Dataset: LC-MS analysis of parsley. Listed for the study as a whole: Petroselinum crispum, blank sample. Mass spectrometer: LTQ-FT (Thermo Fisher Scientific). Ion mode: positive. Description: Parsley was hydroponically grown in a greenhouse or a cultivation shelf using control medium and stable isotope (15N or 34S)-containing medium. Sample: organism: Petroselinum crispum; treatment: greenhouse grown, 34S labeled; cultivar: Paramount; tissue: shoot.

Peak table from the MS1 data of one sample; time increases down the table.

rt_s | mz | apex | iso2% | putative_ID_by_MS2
1823 | 382.207 | 7.7e5 | 1 |
1823 | 729.353 | 5.2e5 | 6 |
1831 | 372.223 | 1.2e5 | - |
1833 | 344.191 | 3.0e5 | 2 |
1835 | 418.228 | 6.0e5 | 2 |
1837 | 446.259 | 2.0e5 | 2 |
1837 | 439.157 | 1.8e5 | 8 |
1884 | 494.186 | 3.2e5 | - |
1899 | 430.191 | 1.9e5 | 2 |
1935 | 490.285 | 3.3e5 | 2 |
1935 | 483.184 | 3.2e5 | 7 |
1935 | 445.228 | 1.3e5 | - |
1937 | 462.254 | 1.6e6 | 1 |
1951 | 384.186 | 1.5e5 | 2 |
1959 | 480.220 | 1.3e5 | - |
1963 | 416.249 | 2.8e5 | 2 |
1965 | 388.217 | 1.1e6 | 1 |
1965 | 409.147 | 1.7e5 | 8 |
1967 | 364.196 | 9.7e5 | 1 |
1967 | 693.333 | 1.4e5 | 6 |
1967 | 710.359 | 1.2e5 | - |
1977 | 378.139 | 2.6e5 | 2 |
1995 | 413.141 | 1.4e5 | - |
2000 | 442.191 | 4.3e5 | 2 |
2025 | 506.280 | 1.5e6 | 2 |
2025 | 534.312 | 3.3e5 | 2 |
2025 | 489.254 | 1.3e5 | 3 |
2027 | 527.210 | 3.0e5 | 6 |
2033 | 450.196 | 1.2e6 | 1 |
2033 | 325.186 | 2.7e5 | 1 |
2033 | 882.360 | 1.4e5 | 11 | C38H60NO22+
2047 | 476.252 | 1.6e5 | 3 |
2049 | 448.221 | 3.4e5 | 3 |
2051 | 469.150 | 1.7e5 | 7 |
2053 | 205.097 | 1.7e5 | - |
2057 | 655.270 | 6.1e5 | 4 |
2057 | 687.333 | 1.3e5 | 6 |
2060 | 483.244 | 1.3e5 | - |
2066 | 468.207 | 7.9e5 | 1 |
2066 | 451.181 | 1.6e5 | - |
2073 | 613.176 | 7.4e5 | 3 |
2073 | 453.173 | 1.9e5 | - |
2075 | 595.166 | 2.2e5 | 4 |
2077 | 432.243 | 2.5e6 | 1 |
2077 | 460.275 | 2.9e5 | 2 |
2077 | 415.218 | 1.2e5 | - |
2087 | 625.177 | 3.9e5 | 5 |
2089 | 464.176 | 2.4e6 | 1 |
2089 | 910.319 | 4.5e5 | 10 |
2089 | 893.293 | 2.9e5 | 12 | C38H53O24+
2089 | 339.092 | 2.4e5 | - |
2089 | 454.229 | 1.4e5 | - |
2098 | 366.212 | 7.0e5 | 1 |
2098 | 386.202 | 2.1e5 | - |
2102 | 468.208 | 1.5e5 | 3 |
2104 | 550.306 | 1.0e6 | 3 |
2104 | 578.338 | 1.4e5 | 4 |
2113 | 314.181 | 3.2e5 | 2 |
2121 | 506.281 | 2.1e5 | - |
2125 | 318.118 | 3.6e5 | 1 |
2125 | 618.203 | 1.4e5 | 5 |
2127 | 342.176 | 2.2e5 | - |
2127 | 513.177 | 1.4e5 | 7 |
2129 | 492.246 | 1.9e6 | 2 |
2129 | 520.278 | 4.2e5 | 3 |
2129 | 457.210 | 2.5e5 | 3 |
2133 | 342.176 | 2.6e5 | - |
2152 | 611.160 | 3.4e5 | 5 |
2156 | 597.181 | 2.7e5 | 4 |
2170 | 504.302 | 2.0e5 | 2 |
2170 | 418.265 | 1.2e5 | - |
2172 | 692.334 | 1.2e5 | - |
2172 | 312.165 | 1.2e5 | - |
2174 | 476.269 | 3.6e6 | 1 |
2174 | 398.202 | 1.0e6 | 1 |
2174 | 497.200 | 3.3e5 | 5 |
2174 | 778.371 | 3.2e5 | 7 |
2174 | 459.244 | 1.7e5 | - |
2177 | 594.333 | 4.1e5 | 4 |
2181 | 463.124 | 2.9e5 | 2 |
2183 | 327.201 | 1.4e5 | - |
2184 | 344.228 | 7.9e5 | 1 |
2194 | 478.228 | 1.8e5 | 2 |
2196 | 611.160 | 2.1e6 | 4 |
2196 | 641.171 | 4.2e5 | 5 |
2202 | 536.273 | 1.3e6 | 2 |
2202 | 564.305 | 1.5e5 | - |
2206 | 817.219 | 1.6e5 | 12 |
2206 | 550.307 | 1.6e5 | 3 |
2208 | 344.133 | 2.7e6 | 1 |
2208 | 670.234 | 6.1e5 | 5 |
2208 | 979.310 | 1.4e5 | 16 |
2210 | 485.223 | 3.6e5 | 3 |
2221 | 358.207 | 8.8e5 | 1 |
2221 | 487.192 | 2.6e5 | 3 |
2221 | 386.239 | 1.2e5 | - |
2221 | 341.181 | 1.2e5 | - |
2223 | 641.170 | 4.9e6 | 5 |
2232 | 346.186 | 2.0e5 | - |
2240 | 638.359 | 5.1e5 | 5 |
